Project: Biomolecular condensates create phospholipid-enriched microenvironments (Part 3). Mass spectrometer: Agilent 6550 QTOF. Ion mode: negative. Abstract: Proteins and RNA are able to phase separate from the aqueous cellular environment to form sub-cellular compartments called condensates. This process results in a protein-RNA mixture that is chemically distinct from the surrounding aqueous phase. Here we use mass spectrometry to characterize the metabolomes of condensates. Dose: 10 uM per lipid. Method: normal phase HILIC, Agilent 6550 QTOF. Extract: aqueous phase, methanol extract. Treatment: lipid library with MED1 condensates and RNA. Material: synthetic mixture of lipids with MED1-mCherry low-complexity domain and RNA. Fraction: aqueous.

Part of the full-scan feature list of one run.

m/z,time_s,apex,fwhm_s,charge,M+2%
261.073,1141,3.1e4,58,-,-
198.955,1141,2.4e4,67,-,-
88.988,1146,2.4e4,33,-,-
194.906,1162,2.6e4,116,-,-
288.951,1178,3.7e4,210,-,-
212.972,1184,2.3e4,22,-,-
369.060,1187,3.3e4,154,-,-
289.490,1199,2.3e4,8,-,-
232.980,1219,2.3e4,16,-,-
289.418,1232,2.9e4,9,-,-
232.980,1235,2.2e4,9,-,-
491.045,1243,2.5e4,93,-,-
44.997,1264,2.2e4,9,-,-
473.034,1273,3.3e4,171,-,-
232.979,1277,2.4e4,31,-,-
289.278,1291,3.7e4,10,-,-
653.961,1294,2.0e4,6,-,-
289.273,1295,3.6e4,14,-,-
289.951,1319,1.9e4,9,-,-
289.275,1328,3.0e4,26,-,-
123.012,1335,2.2e4,167,-,-
293.891,1339,2.3e4,123,-,-
285.989,1342,2.7e4,30,-,-
168.965,1348,1.7e4,8,-,-
273.937,1350,3.5e4,191,-,-
157.001,1353,1.9e4,102,-,-
455.889,1356,1.6e4,8,-,-
543.851,1358,3.0e4,138,-,-
396.867,1358,2.8e4,154,-,-
545.848,1366,2.0e4,75,-,-
455.890,1366,1.5e4,46,-,-
314.924,1366,1.4e4,70,-,-
378.942,1367,1.9e4,76,-,-
304.964,1367,1.4e4,27,-,-
558.862,1367,1.3e4,37,-,-
365.930,1370,2.6e4,128,-,-
649.822,1371,1.1e4,27,-,-
562.857,1372,3.4e4,157,-,-
378.912,1372,2.8e4,109,-,-
796.802,1372,1.8e4,51,-,-
188.972,1372,1.7e4,69,-,-
487.878,1372,1.6e4,46,-,-
278.929,1372,1.5e4,53,-,-
277.932,1372,1.4e4,36,-,-
427.883,1372,1.3e4,29,-,-
591.852,1372,1.1e4,29,-,-
366.927,1373,2.0e4,80,-,-
576.872,1373,1.3e4,34,-,-
466.870,1373,1.3e4,31,-,-
647.825,1374,1.7e4,52,-,-
648.822,1375,2.1e4,79,-,-
306.909,1375,1.0e4,21,-,-
442.871,1376,2.7e4,137,-,-
666.832,1376,2.3e4,90,-,-
390.036,1376,2.0e4,128,-,-
770.806,1376,1.1e4,24,-,-
375.396,1376,1.0e4,19,-,-
392.928,1377,1.4e4,47,-,-
560.863,1377,1.3e4,33,-,-
500.888,1378,1.8e4,65,-,-
512.910,1378,1.5e4,53,-,-
654.961,1378,1.2e4,35,-,-
709.836,1378,1.1e4,25,-,-
260.955,1378,2.9e4,136,-,-
602.869,1378,2.6e4,78,-,-
187.974,1378,2.0e4,95,-,-
376.909,1378,1.7e4,63,-,-
370.869,1378,1.1e4,24,-,-
362.895,1380,3.9e4,170,1,-
482.886,1380,3.8e4,151,-,-
396.919,1380,3.6e4,138,-,-
586.860,1380,2.8e4,93,-,-
561.860,1380,2.6e4,114,-,-
563.857,1380,1.6e4,51,-,-
317.944,1380,1.6e4,77,-,-
309.171,1380,1.3e4,66,-,-
652.963,1380,1.1e4,22,-,-
542.854,1380,8.8e3,17,-,-
692.828,1380,3.6e4,132,-,-
691.830,1380,3.5e4,121,-,-
318.889,1380,1.4e4,39,-,-
395.869,1380,1.3e4,10,-,-
564.856,1380,1.1e4,21,-,-
449.386,1380,9.8e3,9,-,-
376.021,1380,9.3e3,13,-,-
690.833,1382,1.8e4,47,-,-
306.962,1382,1.6e4,50,-,-
604.862,1382,1.3e4,34,-,-
456.887,1382,1.2e4,34,-,-
570.845,1382,9.1e3,18,-,-
417.072,1382,8.6e3,11,-,-
653.960,1382,3.5e4,121,-,-
499.894,1382,2.6e4,85,-,-
407.940,1382,2.2e4,80,-,-
665.834,1382,2.1e4,69,-,-
275.935,1382,1.9e4,70,-,-
438.928,1382,1.8e4,82,-,-
361.898,1382,1.8e4,77,-,-
168.965,1382,1.8e4,80,-,-
452.003,1382,1.8e4,68,-,-
